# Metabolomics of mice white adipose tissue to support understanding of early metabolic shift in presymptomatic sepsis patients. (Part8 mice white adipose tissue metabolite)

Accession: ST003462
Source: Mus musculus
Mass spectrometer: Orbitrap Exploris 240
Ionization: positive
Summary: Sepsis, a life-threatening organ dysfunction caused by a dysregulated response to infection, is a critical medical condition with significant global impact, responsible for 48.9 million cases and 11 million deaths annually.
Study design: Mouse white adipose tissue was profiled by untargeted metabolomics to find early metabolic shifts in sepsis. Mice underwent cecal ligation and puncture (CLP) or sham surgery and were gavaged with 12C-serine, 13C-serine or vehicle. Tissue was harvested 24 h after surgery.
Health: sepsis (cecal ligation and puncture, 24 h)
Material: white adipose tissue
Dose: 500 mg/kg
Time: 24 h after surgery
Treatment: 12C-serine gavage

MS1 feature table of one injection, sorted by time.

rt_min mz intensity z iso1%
11.43 114.066 6.9e4 - -
11.45 702.536 4.0e5 1 43
11.45 467.301 6.7e4 - -
11.46 477.301 9.3e4 - -
11.46 492.364 8.4e4 - -
11.46 543.842 7.3e4 - -
11.46 163.075 7.1e4 - -
11.47 549.455 8.5e4 - -
11.47 469.329 7.9e4 - -
11.47 103.050 7.1e4 - -
11.47 88.022 7.0e4 - -
11.47 639.398 6.3e4 - -
11.47 135.102 5.9e4 - -
11.48 121.954 6.5e4 - -
11.48 233.174 5.9e4 - -
11.49 658.510 5.6e5 1 41
11.49 573.358 8.4e4 2 86
11.49 347.125 5.9e4 - -
11.50 553.408 4.5e5 - -
11.50 184.133 6.8e4 - -
11.50 200.165 5.5e4 - -
11.51 359.243 7.5e4 - -
11.51 371.328 6.7e4 - -
11.52 614.484 6.2e5 1 34
11.52 193.122 7.9e4 - -
11.52 143.070 7.4e4 - -
11.52 88.039 6.9e4 - -
11.52 355.287 6.7e4 - -
11.52 129.091 5.8e4 - -
11.53 148.097 6.5e4 - -
11.53 267.158 6.2e4 - -
11.53 207.174 6.1e4 - -
11.53 229.143 5.3e4 - -
11.54 832.586 7.4e4 - -
11.55 548.452 1.9e5 - -
11.55 554.409 1.7e5 - -
11.55 197.154 8.8e4 - -
11.55 133.960 5.5e4 - -
11.57 243.195 7.4e4 - -
11.57 127.112 7.2e4 - -
11.57 257.248 6.6e4 - -
11.57 144.102 5.3e4 - -
11.58 331.889 7.0e4 - -
11.58 297.242 5.9e4 - -
11.59 631.393 8.8e4 - -
11.59 470.351 8.3e4 - -
11.59 315.134 7.4e4 - -
11.59 246.178 7.0e4 - -
11.59 529.332 6.7e4 - -
11.60 551.345 9.4e4 - -
11.60 70.073 7.7e4 - -
11.60 573.860 6.4e4 - -
11.61 103.075 8.3e4 - -
11.61 489.314 6.1e4 - -
11.61 256.300 5.8e4 - -
11.62 127.075 7.7e4 - -
11.62 469.296 7.4e4 - -
11.62 143.070 6.8e4 - -
11.62 152.969 6.7e4 - -
11.62 428.381 6.4e4 - -
11.62 267.231 6.4e4 - -
11.62 104.071 6.1e4 - -
11.62 269.137 5.9e4 - -
11.62 384.838 5.6e4 - -
11.63 426.325 1.1e5 - -
11.63 760.463 9.6e4 - -
11.63 631.894 7.6e4 - -
11.63 153.127 6.9e4 - -
11.63 241.180 6.8e4 - -
11.63 106.086 6.2e4 - -
11.63 230.183 6.0e4 - -
11.64 371.363 2.9e5 - -
11.64 377.326 1.5e5 - -
11.64 285.298 8.4e4 - -
11.64 361.222 7.0e4 - -
11.64 496.421 6.1e4 - -
11.64 172.170 6.1e4 - -
11.64 253.946 6.0e4 - -
11.65 255.232 4.3e5 1 21
11.65 272.258 1.9e5 - -
11.65 277.214 1.3e5 - -
11.65 595.372 8.7e4 - -
11.65 446.801 6.9e4 - -
11.66 237.221 1.5e5 - -
11.66 339.251 1.1e5 - -
11.66 579.361 9.6e4 - -
11.66 404.311 9.6e4 - -
11.66 213.185 7.3e4 - -
11.66 359.243 6.0e4 - -
11.68 394.353 2.6e5 1 25
11.68 207.159 7.8e4 - -
11.68 369.429 7.1e4 - -
11.68 88.022 6.5e4 - -
11.69 315.253 5.0e5 1 20
11.69 337.235 1.0e5 - -
11.69 587.868 7.5e4 - -
11.69 326.147 7.4e4 - -
11.69 347.125 6.8e4 - -
11.69 503.799 6.5e4 - -
11.69 89.964 6.1e4 - -
11.69 154.123 5.6e4 - -
11.70 747.566 9.9e4 - -
11.70 258.214 8.6e4 - -
11.70 129.091 8.6e4 - -
11.70 267.268 8.4e4 - -
11.70 300.290 7.6e4 - -
11.70 319.284 6.7e4 - -
11.70 593.442 6.5e4 - -
11.70 394.301 5.6e4 - -
11.71 427.378 2.3e5 - -
11.71 143.107 7.6e4 - -
11.71 187.096 6.2e4 - -
11.72 129.055 9.4e4 - -
11.72 632.277 6.6e4 - -
11.73 746.562 2.2e5 - -
11.73 467.301 8.8e4 - -
11.73 190.988 8.6e4 - -
11.73 163.075 7.4e4 - -
11.73 229.143 6.9e4 - -
11.73 119.086 6.1e4 - -
11.74 393.298 2.5e5 - -
11.74 340.358 1.9e5 - -
11.74 491.310 9.2e4 - -
11.74 517.778 8.5e4 - -
11.74 402.358 8.1e4 - -
11.74 595.371 7.7e4 - -
11.74 185.154 6.4e4 - -
11.74 150.112 5.7e4 - -
11.75 702.536 3.6e5 - -
11.75 270.316 1.2e5 - -
11.75 449.360 1.0e5 - -
11.75 388.342 8.4e4 - -
11.75 154.123 7.7e4 - -
11.75 158.118 5.7e4 - -
11.75 470.812 5.5e4 - -
11.76 554.176 6.3e5 1 44
11.76 371.101 3.5e5 1 30
11.76 537.149 1.3e5 - -
11.76 97.101 7.6e4 - -
11.76 244.227 6.0e4 - -
11.76 233.175 5.7e4 - -
11.76 221.154 5.5e4 - -
11.77 313.310 7.3e4 - -
11.77 288.290 6.3e4 - -
11.77 135.969 5.6e4 - -
11.79 637.468 6.4e4 - -
11.79 313.177 6.4e4 - -
11.79 284.267 6.2e4 - -
11.79 197.117 6.0e4 - -
11.79 628.379 5.8e4 - -
11.80 658.510 5.1e5 1 35
11.80 735.573 1.1e5 - -
11.80 624.236 7.6e4 - -
11.80 287.269 7.1e4 - -
11.80 215.126 6.3e4 - -
11.80 127.112 5.9e4 - -
11.81 521.829 9.8e4 - -
11.81 238.099 7.4e4 - -
11.81 565.856 6.6e4 - -
11.81 177.956 6.4e4 - -
11.81 230.183 5.3e4 - -
11.82 477.301 8.9e4 - -
11.82 311.164 8.6e4 - -
11.82 246.178 7.3e4 - -
11.82 331.889 6.2e4 - -
11.82 230.890 6.2e4 - -
11.83 614.484 5.7e5 1 35
11.83 444.405 7.9e4 - -
11.83 206.988 6.9e4 - -
11.83 229.143 6.4e4 - -
11.84 369.384 2.1e5 - -
11.84 249.206 7.9e4 - -
11.84 168.102 5.4e4 - -
11.85 106.086 6.8e4 - -
11.85 440.268 5.7e4 - -
11.86 734.570 1.7e5 - -
11.86 730.531 1.1e5 - -
11.86 271.206 1.0e5 - -
11.86 518.813 6.8e4 - -
11.86 148.097 5.9e4 - -
11.87 337.932 7.0e4 - -
11.87 608.385 6.1e4 - -
11.88 141.001 6.4e4 - -
11.88 185.154 5.9e4 - -
11.88 313.177 5.8e4 - -
11.89 183.174 8.3e4 - -
11.91 467.301 7.3e4 - -
11.91 326.147 7.1e4 - -
11.91 197.117 6.4e4 - -
11.92 686.504 1.9e5 - -
11.92 348.274 9.2e4 - -
11.92 600.698 8.6e4 - -
11.92 267.268 6.5e4 - -
11.92 157.084 6.2e4 - -
11.92 502.840 5.3e4 - -
11.93 143.107 7.0e4 - -
11.93 503.799 6.6e4 - -
11.93 522.753 5.7e4 - -
11.94 377.229 2.1e5 - -
11.94 270.279 1.5e5 - -
11.94 297.242 7.3e4 - -
11.95 491.309 9.7e4 - -
11.95 701.409 9.0e4 - -
11.95 760.463 6.8e4 - -
11.95 193.159 6.4e4 - -
11.96 643.482 9.9e4 - -
11.96 359.243 7.9e4 - -
11.96 303.253 7.5e4 - -
11.96 415.211 7.5e4 - -
11.96 347.125 6.7e4 - -
11.96 440.268 6.6e4 - -
11.97 377.326 1.1e5 - -
11.97 420.319 1.0e5 - -
11.97 103.075 7.3e4 - -
11.97 135.102 5.9e4 - -
11.97 195.101 5.8e4 - -
11.98 438.379 5.3e5 - -
11.98 200.165 7.9e4 - -
11.98 537.462 7.4e4 - -
11.98 135.080 6.1e4 - -
11.98 225.185 6.0e4 - -
11.99 642.479 2.4e5 - -
11.99 619.527 7.8e4 - -
11.99 366.373 6.6e4 - -
11.99 153.127 6.5e4 - -
11.99 85.101 5.3e4 - -
12.00 300.290 4.1e5 1 18
12.00 103.050 7.7e4 - -
12.00 127.075 7.5e4 - -
12.00 684.203 6.3e4 - -
12.00 395.356 5.9e4 - -
12.00 152.969 5.9e4 - -
12.00 121.954 5.8e4 - -
12.02 388.394 2.5e5 - -
12.02 322.272 9.5e4 - -
12.02 99.080 6.5e4 - -
12.02 184.133 6.1e4 - -
12.02 184.144 6.0e4 - -
12.02 133.962 5.6e4 - -
12.03 533.280 1.6e5 - -
12.03 206.988 7.2e4 - -
12.03 70.073 6.9e4 - -
12.03 207.174 5.9e4 - -
12.04 213.185 7.3e4 - -
12.04 529.332 6.3e4 - -
12.04 287.269 5.9e4 - -
12.05 598.452 2.7e5 1 39
12.05 288.290 6.6e4 - -
12.06 631.393 9.7e4 - -
12.06 127.112 8.7e4 - -
12.06 139.075 7.9e4 - -
12.06 556.441 6.7e4 - -
12.06 431.778 5.7e4 - -
12.06 106.086 5.7e4 - -
12.06 628.381 5.7e4 - -
12.07 258.214 8.0e4 - -
12.07 632.277 6.1e4 - -
12.07 141.001 5.8e4 - -
12.08 114.066 5.7e4 - -
12.11 554.429 2.4e5 1 40
12.11 434.852 7.4e4 - -
12.11 503.799 7.3e4 - -
12.11 496.421 6.3e4 - -
12.12 746.564 1.5e5 - -
12.12 388.342 1.5e5 - -
12.12 197.154 7.7e4 - -
12.12 587.868 7.1e4 - -
12.12 244.227 6.9e4 - -
12.12 489.315 6.9e4 - -
12.12 481.890 6.7e4 - -
12.12 499.765 5.8e4 - -
12.12 328.011 5.7e4 - -
12.12 532.710 5.7e4 - -
12.12 127.112 5.7e4 - -
12.12 470.812 5.6e4 - -
12.14 84.044 7.8e4 - -
12.14 469.329 6.6e4 - -
12.14 114.055 6.1e4 - -
12.15 510.400 2.4e5 - -
12.15 177.956 7.0e4 - -
12.15 129.048 6.8e4 - -
12.15 183.174 6.6e4 - -
12.15 154.123 6.3e4 - -
12.15 156.102 6.3e4 - -
12.16 702.536 1.5e5 - -
12.16 267.268 6.8e4 - -
12.16 125.107 5.5e4 - -
12.17 573.358 8.7e4 2 64
12.18 591.496 5.5e4 - -
12.20 658.510 2.1e5 1 42
12.20 511.404 7.5e4 - -
12.20 601.374 7.5e4 - -
12.20 150.112 7.1e4 - -
12.20 230.183 6.3e4 - -
12.21 174.962 7.9e4 - -
12.21 514.790 6.9e4 - -
12.21 653.407 6.4e4 - -
12.21 70.073 6.2e4 - -
12.21 220.935 6.2e4 - -
12.21 119.086 5.7e4 - -
12.21 166.985 5.6e4 - -
12.22 344.316 1.8e5 - -
12.22 466.374 1.7e5 - -
12.22 730.531 8.6e4 - -
12.22 267.230 8.1e4 - -
12.22 564.359 8.0e4 - -
12.22 521.773 7.5e4 - -
12.22 89.964 6.8e4 - -
12.22 670.233 6.6e4 - -
12.22 177.112 5.9e4 - -
12.23 614.484 2.5e5 1 35
12.23 153.127 7.7e4 - -
12.23 233.175 7.1e4 - -
12.23 67.054 6.9e4 - -
12.23 237.185 6.4e4 - -
12.23 469.329 5.6e4 - -
12.24 337.272 9.4e4 - -
12.24 85.101 7.7e4 - -
12.24 133.959 6.0e4 - -
12.26 331.889 6.2e4 - -
12.26 687.508 5.6e4 - -
12.27 257.247 6.3e4 - -
12.27 446.802 6.2e4 - -
12.28 253.143 7.2e4 - -
12.28 88.022 7.0e4 - -
12.28 185.154 6.3e4 - -
12.28 73.969 5.3e4 - -
12.29 570.458 3.0e5 1 33
12.29 297.279 1.8e5 - -
12.29 309.241 9.6e4 - -
12.29 587.869 9.5e4 - -
12.29 804.489 6.5e4 - -
12.29 246.178 6.5e4 - -
12.29 330.009 5.3e4 - -
12.30 832.585 1.4e5 - -
12.30 477.301 1.2e5 - -
12.30 380.337 8.1e4 - -
12.30 279.232 7.2e4 - -
12.30 199.133 5.7e4 - -
12.31 642.479 1.7e5 - -
12.31 187.133 7.9e4 - -
12.31 287.258 7.1e4 - -
12.31 632.277 6.6e4 - -
12.31 518.812 6.4e4 - -
12.31 268.227 6.3e4 - -
12.31 337.932 5.7e4 - -
12.31 142.123 5.5e4 - -
12.32 225.185 7.3e4 - -
12.32 206.988 6.6e4 - -
12.32 213.185 6.3e4 - -
12.32 495.345 6.0e4 - -
12.32 691.351 5.9e4 - -
12.32 187.096 5.8e4 - -
12.33 526.431 2.6e5 1 34
12.33 474.415 1.0e5 - -
12.33 326.147 8.5e4 - -
12.33 306.300 7.5e4 - -
12.34 564.359 8.2e4 - -
12.34 343.296 7.6e4 - -
12.34 481.891 7.2e4 - -
12.34 440.382 7.1e4 - -
12.34 469.329 6.4e4 - -
12.34 172.170 6.1e4 - -
12.35 238.099 7.3e4 - -
12.35 670.232 7.2e4 - -
12.35 365.303 6.5e4 - -
12.35 111.055 6.4e4 - -
12.35 455.288 5.5e4 - -
12.37 422.348 1.0e5 - -
12.37 422.311 6.2e4 - -
12.37 135.102 6.1e4 - -
12.37 114.066 5.5e4 - -
12.38 479.371 3.3e5 1 31
12.38 482.405 2.5e5 1 35
12.38 244.227 6.6e4 - -
12.38 684.203 6.2e4 - -
12.38 595.372 6.0e4 - -
12.39 598.453 2.2e5 1 35
12.39 760.463 7.1e4 - -
12.39 207.174 6.4e4 - -
12.39 197.117 6.2e4 - -
12.40 385.379 2.0e5 - -
12.40 601.374 7.9e4 - -
12.40 543.842 7.4e4 - -
12.40 347.125 6.3e4 - -
12.41 313.274 4.4e5 1 22
12.41 438.379 2.6e5 - -
12.41 415.211 7.6e4 - -
12.41 218.211 6.0e4 - -
12.41 431.778 5.6e4 - -
12.42 331.284 5.2e5 1 18
12.42 289.274 3.2e5 - -
12.42 319.284 7.0e4 - -
12.42 532.710 5.9e4 - -
12.42 134.997 5.8e4 - -
12.42 152.107 5.2e4 - -
12.43 439.379 2.4e5 - -
12.43 394.353 1.9e5 - -
12.43 369.240 9.7e4 - -
12.43 272.258 9.6e4 - -
